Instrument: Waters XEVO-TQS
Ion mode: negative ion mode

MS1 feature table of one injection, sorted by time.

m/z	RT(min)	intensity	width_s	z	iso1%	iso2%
172.523	3.58	1.5e6	26	-	-	-
116.378	3.58	1.5e6	113	-	-	-
174.892	3.58	1.2e6	24	-	-	-
255.617	3.58	1.2e6	37	-	-	-
61.448	3.58	9.8e5	13	-	-	-
118.875	3.58	7.7e5	18	-	-	-
196.786	3.62	1.8e6	29	-	-	-
158.567	3.62	1.5e6	40	-	-	-
155.110	3.62	1.4e6	26	-	-	-
175.020	3.62	9.9e5	32	-	-	-
172.651	3.66	2.9e6	13	-	-	-
195.250	3.66	2.2e6	34	-	-	-
195.826	3.66	2.1e6	26	-	-	-
158.695	3.66	1.5e6	18	-	-	-
94.547	3.66	1.2e6	34	-	-	-
178.989	3.66	1.1e6	32	-	-	-
179.117	3.66	8.6e5	24	-	-	-
346.261	3.71	1.4e6	16	-	-	-
159.207	3.71	1.3e6	47	-	-	-
136.097	3.71	1.2e6	29	-	-	-
272.901	3.71	1.1e6	24	-	-	-
116.570	3.75	3.9e6	37	-	-	-
117.275	3.75	2.0e6	34	-	-	-
196.082	3.75	1.9e6	37	-	-	-
195.890	3.75	1.6e6	50	-	-	-
273.861	3.75	1.6e6	21	-	-	-
214.839	3.75	1.3e6	24	-	-	-
272.837	3.75	1.3e6	16	-	-	-
273.797	3.75	1.1e6	34	-	-	-
203.380	3.80	9.9e5	21	-	-	-
119.195	3.80	9.9e5	24	-	-	-
197.234	3.84	2.3e6	24	-	-	-
196.530	3.84	2.3e6	37	-	-	-
196.658	3.84	2.0e6	71	-	-	-
318.223	3.84	1.9e6	24	-	-	-
196.594	3.84	1.7e6	66	-	-	-
175.276	3.84	1.7e6	26	-	-	-
318.351	3.84	1.5e6	37	-	-	-
254.785	3.84	1.4e6	42	-	-	-
196.466	3.84	1.3e6	11	-	-	-
198.707	3.84	1.0e6	21	-	-	-
196.146	3.84	9.5e5	24	-	-	-
194.417	3.88	3.7e6	45	-	-	-
234.684	3.88	3.6e6	16	-	-	-
237.245	3.88	2.9e6	21	-	-	-
236.797	3.88	2.8e6	47	-	-	-
194.353	3.88	2.7e6	29	-	-	-
234.428	3.88	2.7e6	13	-	-	-
236.476	3.88	2.5e6	21	-	-	-
242.366	3.88	2.2e6	29	-	-	-
236.604	3.88	2.2e6	34	-	-	-
317.007	3.88	2.0e6	13	-	-	-
234.300	3.88	2.0e6	18	-	-	-
242.430	3.88	1.9e6	29	-	-	-
239.293	3.88	1.7e6	37	-	-	-
345.749	3.88	1.6e6	21	-	-	-
242.302	3.88	1.4e6	13	-	-	-
195.762	3.88	1.4e6	76	-	-	-
203.060	3.88	1.4e6	40	-	-	-
283.400	3.88	1.3e6	29	-	-	-
163.113	3.88	1.3e6	21	-	-	-
156.967	3.88	1.3e6	18	-	-	-
345.557	3.88	1.2e6	26	-	-	-
60.232	3.88	8.1e5	24	-	-	-
237.053	3.93	4.5e6	18	-	-	-
238.909	3.93	4.5e6	18	-	-	-
235.068	3.93	4.4e6	21	-	-	-
238.717	3.93	4.2e6	18	-	-	-
239.485	3.93	4.2e6	13	-	-	-
239.677	3.93	4.2e6	13	-	-	-
236.540	3.93	4.2e6	18	-	-	-
236.732	3.93	4.2e6	21	-	-	-
238.781	3.93	4.2e6	24	-	-	-
240.445	3.93	4.2e6	13	-	-	-
238.333	3.93	4.0e6	13	-	-	-
243.006	3.93	4.0e6	18	-	-	-
239.101	3.93	4.0e6	18	-	-	-
237.885	3.93	3.9e6	16	-	-	-
236.925	3.93	3.8e6	21	-	-	-
237.437	3.93	3.8e6	16	-	-	-
237.629	3.93	3.8e6	26	-	-	-
242.942	3.93	3.8e6	16	-	-	-
235.004	3.93	3.7e6	21	-	-	-
237.309	3.93	3.7e6	18	-	-	-
236.861	3.93	3.7e6	18	-	-	-
237.501	3.93	3.7e6	16	-	-	-
238.077	3.93	3.6e6	16	-	-	-
238.525	3.93	3.5e6	13	-	-	-
234.620	3.93	3.5e6	18	-	-	-
239.869	3.93	3.5e6	18	-	-	-
234.748	3.93	3.5e6	37	-	-	-
236.989	3.93	3.4e6	32	-	-	-
238.141	3.93	3.4e6	24	-	-	-
237.693	3.93	3.3e6	16	-	-	-
241.278	3.93	3.3e6	16	-	-	-
234.940	3.93	3.2e6	34	-	-	-
237.821	3.93	3.2e6	18	-	-	-
238.397	3.93	3.2e6	13	-	-	-
241.150	3.93	3.2e6	34	-	-	-
240.061	3.93	3.2e6	13	-	-	-
237.565	3.93	3.2e6	18	-	-	-
239.933	3.93	3.0e6	24	-	-	-
238.461	3.93	2.9e6	16	-	-	-
239.805	3.93	2.9e6	21	-	-	-
238.589	3.93	2.8e6	18	-	-	-
243.070	3.93	2.7e6	26	-	-	-
240.317	3.93	2.7e6	18	-	-	-
240.189	3.93	2.6e6	16	-	-	-
242.622	3.93	2.6e6	32	-	-	-
234.556	3.93	2.5e6	21	-	-	-
239.165	3.93	2.5e6	16	-	-	-
242.814	3.93	2.4e6	13	-	-	-
242.558	3.93	2.4e6	16	-	-	-
239.421	3.93	2.3e6	13	-	-	-
238.205	3.93	2.3e6	18	-	-	-
236.668	3.93	2.1e6	42	-	-	-
239.741	3.93	2.1e6	21	-	-	-
239.997	3.93	2.1e6	21	-	-	-
238.269	3.93	2.0e6	18	-	-	-
241.214	3.93	1.9e6	40	-	-	-
195.314	3.93	1.9e6	55	-	-	-
240.253	3.93	1.8e6	26	-	-	-
158.631	3.93	1.8e6	26	-	-	-
242.494	3.93	1.7e6	24	-	-	-
236.412	3.93	1.6e6	34	-	-	-
239.549	3.93	1.6e6	16	-	-	-
239.357	3.93	1.5e6	26	-	-	-
156.647	3.93	1.5e6	34	-	-	-
346.133	3.93	1.5e6	26	-	-	-
202.868	3.93	1.4e6	16	-	-	-
162.985	3.93	1.3e6	24	-	-	-
159.720	3.93	1.3e6	16	-	-	-
162.921	3.93	1.3e6	16	-	-	-
204.084	3.93	1.2e6	18	-	-	-
158.503	3.93	1.1e6	32	-	-	-
352.662	3.93	1.0e6	24	-	-	-
275.206	3.93	9.8e5	24	-	-	-
242.750	3.97	3.0e6	26	-	-	-
242.878	3.97	2.3e6	21	-	-	-
235.132	3.97	2.2e6	50	-	-	-
237.117	3.97	2.1e6	26	-	-	-
159.143	3.97	1.7e6	47	-	-	-
162.857	3.97	1.7e6	16	-	-	-
156.903	3.97	1.6e6	21	-	-	-
159.912	3.97	1.3e6	18	-	-	-
254.913	3.97	1.3e6	82	-	-	-
157.095	3.97	1.1e6	21	-	-	-
119.131	3.97	8.0e5	26	-	-	-
201.395	3.97	7.9e5	29	-	-	-
239.613	4.01	2.7e6	18	-	-	-
160.872	4.01	2.3e6	16	-	-	-
197.106	4.01	2.2e6	29	-	-	-
283.079	4.01	1.7e6	34	-	-	-
255.105	4.01	1.3e6	26	-	-	-
161.064	4.01	1.2e6	53	-	-	-
204.148	4.01	9.6e5	21	-	-	-
156.583	4.01	9.0e5	13	-	-	-
196.914	4.06	2.9e6	26	-	-	-
255.361	4.06	2.6e6	11	-	-	-
242.686	4.06	2.5e6	32	-	-	-
196.978	4.06	2.3e6	16	-	-	-
123.997	4.06	1.7e6	16	-	-	-
255.425	4.06	1.5e6	26	-	-	-
274.758	4.06	1.4e6	32	-	-	-
346.005	4.06	1.1e6	45	-	-	-
174.508	4.06	1.0e6	16	-	-	-
255.489	4.06	8.6e5	16	-	-	-
196.018	4.10	1.8e6	34	-	-	-
158.887	4.10	1.8e6	16	-	-	-
119.067	4.10	1.8e6	16	-	-	-
196.146	4.10	1.5e6	16	-	-	-
273.605	4.10	1.4e6	18	-	-	-
123.677	4.15	1.4e6	21	-	-	-
353.046	4.15	1.1e6	34	-	-	-
216.375	4.15	1.0e6	21	-	-	-
125.725	4.19	1.8e6	21	-	-	-
178.989	4.19	1.7e6	16	-	-	-
160.680	4.19	1.2e6	18	-	-	-
156.839	4.19	1.0e6	21	-	-	-
195.186	4.23	4.0e6	24	-	-	-
95.188	4.23	2.5e6	24	-	-	-
196.722	4.23	1.8e6	82	-	-	-
195.570	4.28	4.0e6	8	-	-	-
172.523	4.28	2.8e6	82	-	-	-
200.691	4.28	2.1e6	13	-	-	-
196.786	4.28	1.6e6	29	-	-	-
174.956	4.32	2.6e6	13	-	-	-
154.598	4.32	1.7e6	24	-	-	-
179.053	4.32	1.4e6	18	-	-	-
283.464	4.32	1.3e6	21	-	-	-
120.860	4.32	1.3e6	21	-	-	-
195.506	4.32	1.3e6	63	-	-	-
160.936	4.32	1.1e6	76	-	-	-
118.619	4.32	7.2e5	18	-	-	-
172.843	4.37	3.4e6	32	-	-	-
172.971	4.37	3.2e6	29	-	-	-
173.100	4.37	2.7e6	97	-	-	-
172.459	4.37	2.0e6	13	-	-	-
272.709	4.37	1.7e6	24	-	-	-
194.289	4.37	1.5e6	29	-	-	-
